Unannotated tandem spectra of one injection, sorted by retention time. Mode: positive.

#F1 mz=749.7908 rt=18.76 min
151.146 | 676; 181.053 | 747; 217.100 | 845; 225.199 | 718; 227.090 | 620; 266.102 | 761; 341.186 | 704; 442.334 | 606; 495.398 | 634; 557.493 | 634; 584.370 | 747; 620.395 | 606; 711.635 | 732; 747.608 | 1000

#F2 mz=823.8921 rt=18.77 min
135.969 | 813; 146.050 | 796; 173.083 | 763; 210.204 | 763; 235.168 | 780; 274.180 | 831; 375.248 | 848; 406.321 | 831; 417.283 | 932; 451.252 | 831; 575.314 | 796; 670.193 | 1000; 685.465 | 796; 738.895 | 848

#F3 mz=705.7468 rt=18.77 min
119.961 | 614; 149.132 | 700; 186.132 | 643; 217.109 | 671; 255.243 | 628; 278.145 | 671; 280.267 | 743; 300.066 | 628; 345.233 | 685; 355.071 | 643; 612.589 | 685; 702.428 | 614; 702.483 | 1000; 702.571 | 771

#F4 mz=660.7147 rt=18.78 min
135.118 | 101; 223.205 | 78; 224.208 | 75; 266.248 | 84; 297.237 | 80; 298.899 | 64; 305.210 | 63; 385.178 | 63; 420.264 | 91; 519.443 | 1000; 520.444 | 450; 521.449 | 91; 658.366 | 72; 658.470 | 67

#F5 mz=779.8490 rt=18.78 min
207.997 | 672; 210.963 | 771; 336.179 | 688; 343.324 | 820; 353.307 | 688; 416.186 | 672; 441.299 | 705; 488.412 | 722; 690.648 | 688; 717.364 | 738; 733.464 | 722; 773.382 | 1000; 775.631 | 771; 777.450 | 984

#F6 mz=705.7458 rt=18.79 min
133.063 | 563; 186.108 | 650; 203.141 | 575; 284.228 | 663; 309.246 | 600; 364.123 | 625; 370.301 | 787; 384.101 | 600; 430.116 | 600; 460.749 | 587; 534.414 | 625; 652.268 | 613; 677.403 | 713; 703.605 | 1000

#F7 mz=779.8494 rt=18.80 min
122.097 | 727; 245.177 | 757; 317.095 | 788; 346.180 | 666; 364.218 | 682; 421.263 | 727; 441.294 | 1000; 462.189 | 712; 508.038 | 712; 554.461 | 773; 726.951 | 682; 763.650 | 666; 766.992 | 666; 777.555 | 879

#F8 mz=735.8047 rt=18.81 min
177.925 | 820; 179.143 | 771; 184.072 | 1000; 227.807 | 771; 275.163 | 771; 305.252 | 820; 307.191 | 886; 317.162 | 853; 378.405 | 754; 390.224 | 803; 458.870 | 754; 481.029 | 869; 541.757 | 886; 710.981 | 771

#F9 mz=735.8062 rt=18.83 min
139.150 | 773; 164.008 | 819; 176.135 | 788; 200.131 | 788; 233.166 | 879; 286.992 | 848; 441.293 | 1000; 547.310 | 848; 638.019 | 773; 669.439 | 803; 685.386 | 819; 711.320 | 788; 732.667 | 894; 733.460 | 970

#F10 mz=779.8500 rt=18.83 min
115.966 | 598; 158.968 | 510; 217.117 | 519; 223.113 | 539; 230.929 | 441; 251.041 | 539; 301.197 | 500; 361.265 | 676; 383.282 | 500; 441.294 | 1000; 465.282 | 529; 468.326 | 510; 587.066 | 480; 776.610 | 519

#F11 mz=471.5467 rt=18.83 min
127.153 | 467; 155.143 | 352; 266.118 | 328; 268.167 | 377; 295.184 | 402; 305.248 | 451; 327.231 | 385; 354.669 | 418; 426.503 | 459; 431.221 | 344; 453.324 | 352; 468.464 | 426; 469.287 | 688; 469.327 | 1000

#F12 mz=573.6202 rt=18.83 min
95.088 | 340; 97.111 | 403; 161.136 | 365; 291.184 | 308; 299.259 | 1000; 300.264 | 415; 301.268 | 409; 328.288 | 736; 329.292 | 396; 419.362 | 302; 533.020 | 327; 552.505 | 679; 553.518 | 308; 571.423 | 359

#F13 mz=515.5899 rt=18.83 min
147.120 | 645; 149.025 | 790; 173.077 | 710; 188.144 | 790; 232.975 | 629; 299.122 | 774; 311.784 | 645; 337.186 | 887; 374.328 | 677; 384.327 | 774; 385.213 | 710; 444.953 | 774; 472.415 | 871; 513.393 | 1000

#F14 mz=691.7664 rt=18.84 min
95.084 | 228; 127.144 | 232; 151.141 | 232; 215.145 | 259; 281.278 | 326; 325.229 | 326; 327.231 | 277; 333.332 | 264; 439.451 | 228; 542.605 | 237; 549.490 | 679; 550.495 | 1000; 689.494 | 272; 689.774 | 237

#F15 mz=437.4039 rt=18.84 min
131.005 | 218; 152.075 | 197; 169.049 | 193; 171.015 | 239; 173.080 | 209; 228.799 | 213; 315.158 | 268; 315.294 | 201; 339.344 | 297; 340.292 | 213; 357.351 | 1000; 379.198 | 239; 408.757 | 209; 435.169 | 239

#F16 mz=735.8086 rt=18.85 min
120.965 | 451; 286.184 | 435; 286.207 | 435; 303.149 | 405; 319.182 | 580; 400.257 | 428; 438.780 | 397; 441.301 | 405; 540.512 | 420; 575.508 | 1000; 576.483 | 451; 695.048 | 451; 733.517 | 512; 733.599 | 535

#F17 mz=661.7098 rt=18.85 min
123.117 | 93; 131.048 | 108; 149.136 | 138; 150.135 | 91; 223.208 | 145; 297.243 | 126; 311.243 | 98; 375.253 | 91; 439.198 | 128; 440.277 | 96; 496.280 | 105; 519.440 | 1000; 520.448 | 425; 659.560 | 145

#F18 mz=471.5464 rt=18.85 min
68.926 | 203; 173.080 | 396; 196.226 | 260; 199.077 | 208; 302.920 | 219; 340.151 | 281; 343.136 | 224; 354.160 | 250; 365.301 | 292; 374.232 | 271; 393.692 | 198; 413.276 | 318; 469.296 | 406; 469.330 | 1000

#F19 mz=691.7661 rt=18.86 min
109.069 | 186; 188.122 | 207; 243.156 | 193; 247.110 | 215; 263.101 | 171; 279.118 | 167; 280.267 | 215; 410.022 | 182; 433.233 | 167; 549.491 | 1000; 550.489 | 386; 649.095 | 182; 655.178 | 178; 689.474 | 196

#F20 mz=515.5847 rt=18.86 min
107.979 | 897; 129.985 | 897; 187.111 | 758; 240.137 | 810; 269.279 | 672; 318.933 | 690; 358.909 | 810; 363.250 | 810; 405.317 | 758; 457.210 | 862; 507.971 | 983; 508.308 | 707; 513.339 | 1000; 513.415 | 672

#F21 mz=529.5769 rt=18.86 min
133.116 | 730; 186.016 | 865; 188.043 | 961; 217.109 | 769; 239.133 | 884; 250.169 | 750; 284.266 | 846; 320.196 | 807; 393.210 | 750; 459.690 | 827; 526.279 | 1000; 527.170 | 1000; 527.393 | 827; 527.440 | 750

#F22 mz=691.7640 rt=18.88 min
95.084 | 194; 239.234 | 186; 245.102 | 209; 262.269 | 190; 281.263 | 213; 415.167 | 198; 549.487 | 1000; 550.488 | 457; 551.497 | 302; 623.347 | 190; 636.643 | 186; 688.625 | 190; 689.406 | 240; 689.484 | 329

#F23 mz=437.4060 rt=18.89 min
99.064 | 313; 107.091 | 288; 283.279 | 294; 319.249 | 300; 334.048 | 374; 344.243 | 276; 357.353 | 1000; 358.366 | 362; 361.197 | 374; 371.155 | 300; 416.194 | 288; 421.363 | 325; 430.908 | 300; 434.762 | 288

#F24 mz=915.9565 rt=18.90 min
299.256 | 233; 300.257 | 131; 327.284 | 194; 499.401 | 147; 645.347 | 1000; 646.349 | 533; 647.344 | 129; 648.356 | 120; 659.356 | 300; 673.378 | 335; 674.370 | 196; 911.605 | 114; 911.791 | 118; 912.596 | 147

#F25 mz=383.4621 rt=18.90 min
151.146 | 720; 161.042 | 650; 161.897 | 807; 240.976 | 632; 249.125 | 632; 283.105 | 632; 284.217 | 632; 319.189 | 650; 338.315 | 702; 341.141 | 1000; 344.992 | 772; 355.329 | 650; 365.308 | 842; 381.286 | 632

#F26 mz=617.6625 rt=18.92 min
119.023 | 450; 173.076 | 1000; 217.106 | 341; 231.217 | 380; 263.255 | 356; 286.814 | 488; 368.346 | 341; 388.117 | 341; 399.859 | 364; 614.890 | 395; 615.167 | 364; 615.424 | 380; 615.491 | 984; 615.572 | 566

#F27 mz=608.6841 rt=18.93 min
173.078 | 1000; 174.076 | 320; 261.139 | 313; 274.912 | 347; 281.146 | 333; 287.022 | 320; 310.307 | 558; 326.233 | 367; 441.303 | 742; 455.276 | 408; 539.264 | 408; 588.466 | 320; 605.456 | 926; 606.443 | 619

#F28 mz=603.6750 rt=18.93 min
173.079 | 1000; 217.106 | 210; 279.118 | 171; 299.067 | 222; 341.266 | 194; 385.230 | 198; 455.273 | 187; 520.434 | 175; 591.975 | 179; 592.615 | 183; 595.909 | 202; 600.461 | 274; 601.467 | 294; 601.532 | 175

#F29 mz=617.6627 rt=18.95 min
173.079 | 1000; 195.108 | 341; 199.099 | 333; 217.107 | 721; 223.060 | 364; 263.248 | 341; 267.835 | 387; 275.923 | 387; 373.232 | 341; 464.670 | 357; 481.288 | 349; 597.489 | 457; 615.497 | 496; 616.150 | 357

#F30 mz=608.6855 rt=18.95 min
173.081 | 1000; 190.990 | 214; 217.106 | 209; 309.124 | 236; 348.222 | 232; 396.774 | 214; 426.225 | 223; 495.421 | 255; 549.409 | 223; 594.467 | 509; 604.448 | 218; 605.445 | 727; 606.401 | 218; 606.451 | 368

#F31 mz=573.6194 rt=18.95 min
109.063 | 433; 119.876 | 452; 125.097 | 452; 257.110 | 509; 261.149 | 433; 283.259 | 433; 300.266 | 1000; 321.166 | 442; 328.293 | 548; 371.182 | 462; 493.456 | 462; 552.504 | 942; 570.366 | 462; 571.440 | 692

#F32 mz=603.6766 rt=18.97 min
173.079 | 1000; 174.079 | 576; 181.948 | 494; 234.972 | 494; 287.941 | 565; 327.332 | 588; 412.355 | 565; 493.854 | 553; 506.614 | 588; 510.307 | 600; 512.327 | 541; 522.584 | 588; 549.250 | 494; 594.482 | 553

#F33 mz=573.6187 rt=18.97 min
175.136 | 510; 227.130 | 458; 328.286 | 677; 372.345 | 552; 395.233 | 510; 405.129 | 615; 552.503 | 1000; 553.493 | 625; 556.442 | 458; 558.495 | 489; 564.838 | 531; 571.383 | 489; 571.423 | 521; 571.473 | 531

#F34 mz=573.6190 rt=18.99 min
70.056 | 525; 165.165 | 748; 217.039 | 485; 217.100 | 545; 218.109 | 606; 230.990 | 525; 301.263 | 737; 313.192 | 505; 388.199 | 555; 541.068 | 505; 552.506 | 1000; 553.503 | 748; 571.389 | 525; 571.484 | 787

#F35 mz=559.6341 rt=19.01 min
146.118 | 938; 161.144 | 831; 164.110 | 754; 168.897 | 708; 217.105 | 1000; 364.223 | 815; 373.367 | 708; 383.315 | 738; 397.302 | 723; 403.202 | 723; 456.960 | 784; 491.399 | 754; 497.590 | 861; 529.298 | 738

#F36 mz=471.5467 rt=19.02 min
123.120 | 703; 127.003 | 656; 159.117 | 750; 247.248 | 703; 299.271 | 656; 305.138 | 703; 311.195 | 812; 319.129 | 688; 320.336 | 656; 340.142 | 1000; 468.386 | 719; 469.097 | 781; 469.263 | 922; 469.327 | 922

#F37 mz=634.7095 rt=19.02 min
215.089 | 609; 276.161 | 587; 354.221 | 598; 354.333 | 543; 402.231 | 565; 441.299 | 772; 496.911 | 555; 579.467 | 598; 616.458 | 663; 631.314 | 620; 631.445 | 1000; 631.491 | 739; 632.462 | 837; 632.585 | 652

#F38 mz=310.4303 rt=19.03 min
122.100 | 171; 139.145 | 174; 142.119 | 198; 186.114 | 202; 212.197 | 217; 222.131 | 155; 226.219 | 213; 241.821 | 182; 254.050 | 143; 268.299 | 1000; 269.305 | 240; 303.687 | 147; 308.240 | 202; 308.914 | 233

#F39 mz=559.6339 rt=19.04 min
76.871 | 853; 229.017 | 820; 234.165 | 869; 311.192 | 836; 358.184 | 902; 379.425 | 951; 471.205 | 935; 472.459 | 918; 513.685 | 918; 521.995 | 820; 545.550 | 836; 550.185 | 968; 555.955 | 1000; 557.385 | 820

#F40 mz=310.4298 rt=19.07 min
114.127 | 138; 128.111 | 125; 132.871 | 133; 156.010 | 165; 184.169 | 230; 198.183 | 228; 201.862 | 149; 212.204 | 233; 214.995 | 133; 226.212 | 138; 248.188 | 146; 252.087 | 127; 268.299 | 1000; 269.304 | 138

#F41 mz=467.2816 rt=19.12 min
164.149 | 496; 226.912 | 409; 239.146 | 939; 240.158 | 548; 264.233 | 487; 267.019 | 409; 285.176 | 469; 315.158 | 443; 326.244 | 409; 360.920 | 435; 416.850 | 443; 449.388 | 1000; 457.979 | 409; 465.319 | 443

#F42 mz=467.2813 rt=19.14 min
133.082 | 880; 244.266 | 776; 271.145 | 862; 280.847 | 862; 298.714 | 931; 315.027 | 845; 344.100 | 1000; 356.919 | 810; 363.965 | 845; 390.966 | 983; 419.287 | 949; 453.390 | 793; 464.761 | 880; 465.282 | 776

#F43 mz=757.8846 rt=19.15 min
181.048 | 64; 230.151 | 60; 284.179 | 56; 339.172 | 94; 339.287 | 1000; 340.291 | 375; 341.293 | 69; 372.918 | 68; 441.293 | 68; 713.385 | 112; 715.667 | 59; 755.580 | 61; 755.701 | 87; 756.381 | 61

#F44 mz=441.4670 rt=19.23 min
133.103 | 243; 149.049 | 249; 181.930 | 260; 201.178 | 317; 203.252 | 232; 223.100 | 305; 225.051 | 260; 281.048 | 249; 291.189 | 237; 341.020 | 429; 359.025 | 441; 382.957 | 249; 429.090 | 1000; 439.331 | 407

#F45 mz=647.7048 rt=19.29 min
56.915 | 187; 131.036 | 198; 147.119 | 201; 186.153 | 198; 217.107 | 469; 306.243 | 440; 328.257 | 231; 334.229 | 223; 412.281 | 205; 514.428 | 308; 560.438 | 450; 644.485 | 227; 645.488 | 1000; 645.574 | 212

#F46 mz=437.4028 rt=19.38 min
155.956 | 289; 166.091 | 325; 205.070 | 295; 244.014 | 307; 253.148 | 289; 294.271 | 301; 310.860 | 277; 319.295 | 542; 331.981 | 331; 353.119 | 289; 357.355 | 1000; 372.167 | 277; 381.325 | 452; 427.301 | 283

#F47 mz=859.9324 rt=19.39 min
183.941 | 77; 185.096 | 84; 228.158 | 88; 247.256 | 77; 265.082 | 80; 373.012 | 89; 441.298 | 1000; 442.299 | 238; 443.303 | 210; 460.957 | 75; 483.293 | 71; 633.454 | 69; 856.652 | 71; 856.728 | 78

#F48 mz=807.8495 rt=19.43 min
146.118 | 1000; 150.127 | 626; 232.974 | 374; 233.175 | 320; 266.965 | 320; 337.248 | 299; 441.299 | 381; 510.823 | 306; 606.595 | 320; 647.466 | 367; 693.539 | 306; 697.559 | 333; 714.281 | 326; 805.607 | 354

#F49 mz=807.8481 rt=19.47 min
146.099 | 676; 147.126 | 461; 148.122 | 490; 150.128 | 1000; 179.118 | 451; 342.413 | 431; 359.221 | 461; 441.292 | 490; 505.395 | 471; 529.424 | 461; 609.435 | 500; 647.460 | 480; 805.552 | 431; 805.722 | 431

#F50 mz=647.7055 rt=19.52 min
121.102 | 510; 221.095 | 500; 278.247 | 680; 306.247 | 580; 401.236 | 510; 421.269 | 700; 423.275 | 550; 480.906 | 500; 497.263 | 570; 560.423 | 560; 633.486 | 590; 634.480 | 580; 645.490 | 1000; 645.560 | 630

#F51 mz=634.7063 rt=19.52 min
98.061 | 93; 201.063 | 98; 208.153 | 98; 212.113 | 122; 320.258 | 107; 394.286 | 113; 548.425 | 189; 603.382 | 111; 630.141 | 98; 631.443 | 406; 632.438 | 339; 632.574 | 139; 633.067 | 100; 633.150 | 1000

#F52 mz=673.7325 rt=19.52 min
112.146 | 465; 182.849 | 379; 190.843 | 405; 316.275 | 440; 329.150 | 388; 336.298 | 422; 355.226 | 379; 403.254 | 422; 433.268 | 1000; 549.411 | 474; 586.440 | 931; 587.440 | 526; 593.122 | 431; 670.453 | 569

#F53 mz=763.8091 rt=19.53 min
100.076 | 1000; 107.967 | 750; 238.928 | 859; 268.100 | 844; 339.726 | 875; 395.283 | 828; 444.134 | 734; 469.338 | 765; 493.220 | 703; 531.454 | 875; 571.805 | 703; 644.564 | 937; 760.535 | 797; 763.820 | 906

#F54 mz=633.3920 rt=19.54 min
178.987 | 204; 215.132 | 235; 264.182 | 240; 321.196 | 262; 343.131 | 204; 371.702 | 258; 374.101 | 226; 391.320 | 308; 400.295 | 208; 460.285 | 226; 548.422 | 276; 604.184 | 244; 612.966 | 249; 631.440 | 1000

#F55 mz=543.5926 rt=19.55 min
129.997 | 827; 155.804 | 846; 174.085 | 884; 255.938 | 942; 268.234 | 942; 333.207 | 750; 357.157 | 827; 385.169 | 750; 404.227 | 769; 441.302 | 1000; 461.345 | 827; 501.429 | 942; 540.400 | 846; 540.562 | 904

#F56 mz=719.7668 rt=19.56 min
155.092 | 215; 233.089 | 215; 301.058 | 229; 339.146 | 249; 389.956 | 239; 434.852 | 215; 441.295 | 292; 575.505 | 1000; 577.511 | 375; 656.448 | 224; 663.457 | 263; 685.911 | 224; 695.109 | 249; 716.519 | 390

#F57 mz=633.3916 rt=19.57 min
184.114 | 164; 231.149 | 147; 276.023 | 179; 356.078 | 161; 373.099 | 167; 374.200 | 153; 504.321 | 150; 541.372 | 153; 605.848 | 170; 630.129 | 153; 631.186 | 181; 631.362 | 255; 631.442 | 1000; 631.515 | 161

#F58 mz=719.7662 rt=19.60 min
159.092 | 430; 185.116 | 423; 338.325 | 423; 495.256 | 380; 496.289 | 613; 497.235 | 338; 551.368 | 331; 575.493 | 1000; 576.507 | 571; 634.463 | 542; 663.443 | 437; 673.485 | 416; 699.690 | 564; 716.522 | 352

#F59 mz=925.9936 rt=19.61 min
147.057 | 96; 217.101 | 89; 261.129 | 231; 266.145 | 89; 371.114 | 94; 388.208 | 89; 441.445 | 94; 443.408 | 89; 548.394 | 112; 653.093 | 100; 752.542 | 96; 922.003 | 1000; 923.001 | 189; 923.669 | 137

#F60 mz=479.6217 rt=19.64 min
57.891 | 227; 225.143 | 453; 301.936 | 222; 321.326 | 654; 322.333 | 350; 421.361 | 462; 422.361 | 248; 441.296 | 551; 442.292 | 342; 461.429 | 1000; 462.437 | 598; 463.423 | 321; 477.311 | 269; 477.417 | 321

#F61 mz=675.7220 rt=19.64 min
108.050 | 93; 119.154 | 104; 213.054 | 88; 223.814 | 112; 227.173 | 90; 329.147 | 135; 415.248 | 121; 433.265 | 145; 434.272 | 111; 531.430 | 95; 587.454 | 102; 655.486 | 100; 673.475 | 1000; 673.612 | 102

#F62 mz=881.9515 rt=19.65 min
147.087 | 105; 181.169 | 88; 197.060 | 79; 215.083 | 81; 217.105 | 1000; 218.104 | 151; 233.181 | 79; 288.176 | 84; 455.309 | 181; 466.257 | 81; 469.287 | 81; 724.443 | 84; 816.774 | 88; 823.556 | 81

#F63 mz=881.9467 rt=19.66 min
105.996 | 46; 122.092 | 41; 154.974 | 44; 165.128 | 44; 192.973 | 52; 211.996 | 52; 217.106 | 1000; 218.106 | 193; 351.756 | 44; 371.165 | 59; 429.215 | 55; 434.174 | 42; 442.296 | 41; 536.884 | 45

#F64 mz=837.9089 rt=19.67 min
54.043 | 129; 82.994 | 121; 173.078 | 1000; 174.068 | 121; 176.148 | 145; 291.885 | 134; 324.222 | 152; 385.241 | 137; 429.205 | 207; 431.198 | 140; 441.277 | 127; 447.894 | 119; 703.438 | 129; 834.790 | 119

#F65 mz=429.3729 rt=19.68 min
89.973 | 364; 120.012 | 287; 149.019 | 329; 202.993 | 315; 226.950 | 448; 257.942 | 294; 317.088 | 315; 351.409 | 378; 364.135 | 315; 379.187 | 301; 386.175 | 329; 386.257 | 294; 427.212 | 371; 427.300 | 1000

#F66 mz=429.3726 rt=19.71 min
133.108 | 259; 182.979 | 295; 183.944 | 233; 217.110 | 316; 226.950 | 518; 241.083 | 254; 317.083 | 1000; 317.970 | 228; 342.896 | 218; 384.970 | 233; 387.900 | 259; 419.313 | 218; 427.205 | 311; 427.300 | 772

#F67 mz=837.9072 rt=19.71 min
130.158 | 99; 130.993 | 97; 164.956 | 97; 171.146 | 106; 173.080 | 1000; 174.028 | 104; 253.233 | 106; 331.205 | 114; 337.138 | 93; 429.216 | 123; 430.961 | 104; 765.555 | 123; 769.555 | 112; 835.664 | 119

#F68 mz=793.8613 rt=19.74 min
130.159 | 737; 145.052 | 860; 261.131 | 1000; 282.990 | 1000; 366.134 | 737; 532.970 | 790; 544.377 | 930; 618.478 | 772; 626.491 | 754; 657.054 | 772; 746.547 | 790; 788.402 | 772; 790.502 | 790; 791.710 | 983

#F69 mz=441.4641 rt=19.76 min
113.080 | 506; 173.078 | 517; 198.981 | 483; 230.192 | 506; 305.158 | 483; 315.170 | 472; 345.406 | 483; 360.358 | 573; 421.356 | 832; 436.257 | 506; 438.242 | 1000; 439.250 | 483; 439.374 | 820; 439.413 | 472

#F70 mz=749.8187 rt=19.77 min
129.986 | 182; 267.173 | 182; 333.281 | 161; 345.899 | 175; 371.159 | 257; 382.932 | 171; 384.737 | 168; 433.258 | 188; 587.526 | 168; 617.564 | 216; 709.387 | 1000; 710.393 | 541; 711.387 | 726; 712.375 | 319

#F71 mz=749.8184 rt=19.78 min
172.102 | 183; 217.099 | 183; 234.045 | 162; 238.932 | 162; 272.975 | 187; 414.224 | 222; 466.297 | 201; 653.314 | 208; 699.306 | 176; 709.385 | 1000; 710.389 | 623; 711.377 | 504; 712.395 | 285; 747.555 | 190

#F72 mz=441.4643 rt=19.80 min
155.063 | 370; 172.060 | 457; 265.959 | 449; 280.176 | 362; 304.976 | 378; 371.161 | 512; 381.800 | 457; 392.915 | 378; 399.261 | 362; 401.349 | 402; 412.193 | 394; 421.360 | 575; 438.240 | 1000; 439.240 | 803

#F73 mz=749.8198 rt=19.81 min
105.070 | 208; 217.085 | 235; 226.952 | 199; 270.983 | 204; 364.230 | 199; 405.490 | 195; 518.358 | 249; 531.172 | 195; 651.193 | 204; 662.633 | 208; 709.382 | 502; 710.387 | 724; 711.386 | 1000; 713.377 | 199

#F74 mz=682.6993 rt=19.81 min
99.115 | 771; 121.102 | 786; 130.070 | 771; 135.002 | 686; 164.010 | 1000; 183.087 | 714; 228.126 | 671; 239.779 | 686; 240.087 | 671; 252.140 | 671; 357.734 | 700; 517.964 | 857; 617.514 | 843; 679.686 | 743

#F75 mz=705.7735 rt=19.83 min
97.106 | 639; 158.957 | 474; 186.999 | 546; 189.146 | 484; 196.056 | 484; 226.948 | 484; 233.178 | 536; 294.945 | 711; 369.168 | 546; 375.303 | 567; 563.505 | 536; 638.951 | 484; 673.624 | 526; 703.451 | 1000

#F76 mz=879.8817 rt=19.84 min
158.962 | 63; 167.141 | 56; 200.962 | 63; 217.105 | 1000; 218.105 | 202; 219.108 | 60; 234.191 | 60; 265.964 | 110; 269.057 | 58; 285.164 | 65; 434.302 | 62; 457.312 | 58; 469.922 | 58; 875.847 | 98

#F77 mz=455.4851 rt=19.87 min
118.121 | 755; 154.091 | 849; 163.992 | 755; 177.127 | 1000; 217.105 | 849; 232.929 | 736; 237.115 | 736; 247.216 | 773; 252.061 | 812; 265.965 | 773; 277.216 | 830; 371.164 | 812; 415.160 | 755; 452.974 | 792

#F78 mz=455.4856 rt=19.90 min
131.974 | 347; 164.926 | 363; 216.920 | 347; 264.944 | 330; 285.208 | 435; 298.283 | 330; 315.135 | 355; 322.968 | 411; 383.310 | 339; 385.178 | 1000; 437.131 | 371; 437.364 | 339; 439.398 | 355; 452.406 | 330

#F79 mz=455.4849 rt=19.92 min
178.823 | 763; 201.052 | 797; 243.935 | 712; 251.931 | 746; 259.117 | 763; 299.129 | 932; 321.101 | 864; 363.288 | 746; 405.181 | 746; 408.119 | 712; 411.357 | 746; 420.403 | 746; 452.793 | 1000; 453.342 | 830

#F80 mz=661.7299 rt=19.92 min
133.062 | 315; 184.890 | 274; 199.091 | 274; 223.214 | 280; 226.951 | 541; 403.281 | 351; 483.280 | 327; 495.266 | 298; 519.441 | 1000; 520.443 | 625; 521.450 | 274; 524.845 | 280; 561.745 | 310; 657.389 | 292

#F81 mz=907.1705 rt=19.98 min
158.964 | 203; 190.948 | 103; 226.951 | 1000; 264.927 | 110; 362.932 | 131; 430.913 | 346; 471.285 | 93; 491.415 | 91; 498.908 | 116; 566.878 | 108; 634.878 | 300; 651.211 | 86; 702.866 | 177; 770.854 | 154

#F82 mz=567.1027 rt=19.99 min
158.966 | 190; 165.934 | 106; 226.952 | 1000; 265.964 | 86; 294.942 | 225; 299.248 | 88; 313.273 | 100; 362.926 | 628; 406.896 | 98; 430.907 | 462; 498.901 | 145; 507.159 | 92; 544.363 | 110; 564.333 | 94

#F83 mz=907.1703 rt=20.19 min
158.961 | 171; 226.952 | 1000; 362.930 | 469; 430.916 | 195; 431.918 | 133; 494.801 | 80; 498.905 | 132; 565.150 | 86; 566.896 | 97; 595.084 | 95; 634.876 | 172; 702.871 | 176; 770.855 | 95; 804.846 | 80

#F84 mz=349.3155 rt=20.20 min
140.957 | 638; 156.065 | 724; 185.085 | 724; 187.930 | 793; 287.146 | 845; 307.260 | 811; 310.047 | 724; 316.011 | 741; 318.165 | 1000; 329.257 | 776

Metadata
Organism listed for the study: Microbial and fungal isolates from lichen
Acquired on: maXis
Study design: Microbial isolates (bacteria, fungi, cyanobacteria) were cultured from a Peltigera hymenina lichen on different agar media and extracted for LC-MS/MS. The data were co-networked with lichen scrape spectra to assign molecules to producer microbes.
Material: agar culture extract
Title: Lichen isolates
Accession: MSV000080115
